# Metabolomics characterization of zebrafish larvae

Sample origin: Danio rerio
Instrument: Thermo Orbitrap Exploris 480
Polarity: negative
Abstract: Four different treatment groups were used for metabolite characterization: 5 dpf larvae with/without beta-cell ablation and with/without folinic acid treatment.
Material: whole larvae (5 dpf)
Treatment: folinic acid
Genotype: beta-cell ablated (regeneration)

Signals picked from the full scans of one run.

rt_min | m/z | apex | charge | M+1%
7.35 | 184.073 | 2.7e5 | - | -
7.35 | 216.051 | 2.5e5 | - | -
7.35 | 149.046 | 2.3e5 | - | -
7.35 | 196.062 | 2.1e5 | - | -
7.36 | 581.089 | 4.1e5 | - | -
7.36 | 714.995 | 3.5e5 | - | -
7.36 | 284.042 | 2.8e5 | - | -
7.36 | 724.207 | 1.7e5 | - | -
7.36 | 387.972 | 1.6e5 | - | -
7.37 | 231.082 | 5.0e5 | - | -
7.37 | 807.102 | 3.9e5 | - | -
7.37 | 227.079 | 1.9e5 | - | -
7.37 | 523.999 | 1.7e5 | - | -
7.37 | 136.052 | 1.2e5 | - | -
7.38 | 245.097 | 5.7e5 | - | -
7.38 | 709.125 | 3.8e5 | - | -
7.38 | 131.035 | 2.8e5 | - | -
7.39 | 143.035 | 5.9e5 | - | -
7.39 | 223.065 | 4.6e5 | - | -
7.39 | 123.048 | 3.3e5 | - | -
7.39 | 285.058 | 2.0e5 | - | -
7.39 | 147.019 | 1.2e5 | - | -
7.40 | 75.535 | 5.4e5 | - | -
7.40 | 429.163 | 5.2e5 | - | -
7.40 | 282.050 | 5.1e5 | - | -
7.40 | 196.923 | 4.8e5 | - | -
7.40 | 554.619 | 4.6e5 | - | -
7.40 | 98.964 | 4.6e5 | - | -
7.40 | 400.652 | 4.2e5 | - | -
7.40 | 397.102 | 3.8e5 | - | -
7.40 | 118.041 | 3.8e5 | - | -
7.40 | 360.141 | 3.8e5 | - | -
7.40 | 197.102 | 3.8e5 | - | -
7.40 | 402.099 | 3.7e5 | - | -
7.40 | 74.024 | 3.5e5 | - | -
7.40 | 286.129 | 3.5e5 | - | -
7.40 | 383.148 | 3.5e5 | - | -
7.40 | 238.128 | 3.3e5 | - | -
7.40 | 324.117 | 3.2e5 | - | -
7.40 | 149.055 | 3.0e5 | - | -
7.40 | 112.052 | 2.9e5 | - | -
7.40 | 367.086 | 2.5e5 | - | -
7.40 | 572.113 | 2.5e5 | - | -
7.40 | 604.275 | 2.4e5 | - | -
7.40 | 75.533 | 2.2e5 | - | -
7.40 | 422.094 | 2.0e5 | - | -
7.40 | 226.177 | 1.8e5 | - | -
7.40 | 367.954 | 1.3e5 | - | -
7.40 | 80.963 | 1.2e5 | - | -
7.41 | 126.965 | 5.6e5 | - | -
7.41 | 283.069 | 5.5e5 | - | -
7.41 | 178.940 | 4.8e5 | - | -
7.41 | 549.109 | 4.6e5 | - | -
7.41 | 334.880 | 4.6e5 | - | -
7.41 | 475.143 | 4.5e5 | - | -
7.41 | 668.704 | 4.3e5 | - | -
7.41 | 247.094 | 4.1e5 | - | -
7.41 | 258.039 | 4.0e5 | - | -
7.41 | 198.983 | 3.7e5 | - | -
7.41 | 97.959 | 3.6e5 | - | -
7.41 | 694.043 | 3.6e5 | - | -
7.41 | 257.142 | 3.4e5 | - | -
7.41 | 287.129 | 3.4e5 | - | -
7.41 | 242.123 | 3.3e5 | - | -
7.41 | 247.057 | 3.2e5 | - | -
7.41 | 413.043 | 3.2e5 | - | -
7.41 | 294.928 | 3.1e5 | - | -
7.41 | 480.091 | 2.9e5 | - | -
7.41 | 432.043 | 2.9e5 | - | -
7.41 | 351.091 | 2.7e5 | - | -
7.41 | 497.087 | 2.4e5 | - | -
7.41 | 562.164 | 2.3e5 | - | -
7.41 | 241.012 | 2.3e5 | - | -
7.41 | 348.105 | 2.0e5 | - | -
7.41 | 93.021 | 1.8e5 | - | -
7.41 | 554.118 | 1.7e5 | - | -
7.41 | 330.880 | 1.4e5 | - | -
7.42 | 390.901 | 6.3e5 | - | -
7.42 | 120.032 | 3.7e5 | - | -
7.42 | 186.965 | 3.1e5 | - | -
7.42 | 142.975 | 2.6e5 | - | -
7.42 | 97.974 | 2.4e5 | - | -
7.42 | 769.115 | 1.4e5 | - | -
7.43 | 334.112 | 5.6e5 | - | -
7.43 | 266.055 | 5.4e5 | - | -
7.43 | 246.073 | 3.4e5 | - | -
7.43 | 787.125 | 3.0e5 | - | -
7.43 | 184.002 | 2.8e5 | - | -
7.43 | 209.030 | 2.8e5 | - | -
7.43 | 387.010 | 2.5e5 | - | -
7.43 | 274.105 | 2.4e5 | - | -
7.43 | 770.117 | 2.4e5 | - | -
7.43 | 333.062 | 1.8e5 | - | -
7.43 | 579.027 | 1.7e5 | - | -
7.43 | 412.869 | 1.6e5 | - | -
7.43 | 344.006 | 1.6e5 | - | -
7.43 | 267.962 | 1.5e5 | - | -
7.43 | 333.108 | 1.5e5 | - | -
7.43 | 505.012 | 1.5e5 | - | -
7.43 | 886.105 | 1.4e5 | - | -
